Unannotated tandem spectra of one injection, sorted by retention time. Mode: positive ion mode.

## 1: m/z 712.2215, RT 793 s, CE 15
> 10 %: 548.586; 573.034; 587.376; 605.762; 642.388; 654.908; 667.085; 686.563; 688.793; 689.107; 689.591; 699.765; 701.285; 701.600; 702.436; 703.018; 710.699; 712.213

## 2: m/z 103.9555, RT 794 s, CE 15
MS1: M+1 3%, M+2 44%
> 10 %: 51.902; 52.035; 53.041; 54.003; 54.015; 58.001; 62.933; 65.069; 65.973; 76.872; 76.949; 79.927; 90.971; 91.909; 94.951; 98.960; 100.105; 100.874

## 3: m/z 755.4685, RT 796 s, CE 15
> 10 %: 580.351; 650.245; 665.397; 669.401; 711.449; 715.887; 736.310; 740.979; 741.254; 741.658; 745.755; 747.956; 748.370; 748.494; 748.907; 750.355; 751.773; 755.478

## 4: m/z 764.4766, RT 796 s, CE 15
> 10 %: 571.641; 634.515; 691.954; 703.449; 725.556; 725.710; 734.692; 738.539; 740.325; 746.122; 754.822; 755.929; 756.594; 758.724; 759.218; 760.097; 762.731; 764.471

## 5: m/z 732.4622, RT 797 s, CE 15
> 10 %: 476.455; 645.105; 659.264; 698.098; 698.579; 706.737; 709.188; 712.536; 717.430; 720.006; 720.033; 721.054; 723.527; 724.350; 724.674; 724.979; 729.122; 732.460

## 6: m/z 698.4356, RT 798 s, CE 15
> 10 %: 122.926; 393.745; 535.327; 675.209; 675.917; 679.427; 686.015; 688.300; 688.431; 688.934; 689.538; 689.857; 690.875; 691.330; 695.140; 695.186; 695.421; 698.434

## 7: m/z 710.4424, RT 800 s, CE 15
> 10 %: 515.314; 675.720; 685.313; 692.716; 692.739; 694.616; 694.700; 695.835; 697.868; 701.106; 703.329; 703.425; 705.031; 706.007; 706.093; 706.192; 710.433; 710.448

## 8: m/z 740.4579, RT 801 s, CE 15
> 10 %: 657.225; 672.907; 717.022; 722.340; 723.626; 724.320; 726.740; 727.117; 728.460; 729.622; 730.918; 731.300; 731.613; 733.777; 734.562; 736.363; 740.454; 740.469

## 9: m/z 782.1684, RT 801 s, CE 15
> 10 %: 122.926; 515.300; 734.285; 743.009; 750.247; 750.852; 760.479; 761.091; 761.470; 762.458; 762.476; 764.570; 765.585; 768.257; 770.570; 773.224; 773.468; 774.226

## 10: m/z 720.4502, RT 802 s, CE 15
> 10 %: 568.966; 669.300; 679.715; 706.108; 706.740; 707.154; 708.129; 710.264; 711.198; 711.450; 713.144; 714.223; 714.263; 714.559; 715.353; 715.981; 720.442; 720.457

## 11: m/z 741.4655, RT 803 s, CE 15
> 10 %: 704.220; 719.882; 721.744; 722.523; 723.862; 725.592; 726.739; 730.635; 731.943; 732.081; 732.958; 734.177; 734.418; 734.574; 734.615; 736.451; 737.347; 739.888

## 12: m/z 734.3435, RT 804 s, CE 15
> 10 %: 122.923; 242.923; 437.020; 541.339; 569.591; 700.091; 716.641; 719.323; 723.302; 725.465; 725.541; 725.703; 727.014; 727.329; 727.342; 727.448; 729.658; 734.346

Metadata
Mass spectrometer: Waters SYNAPT G2-S
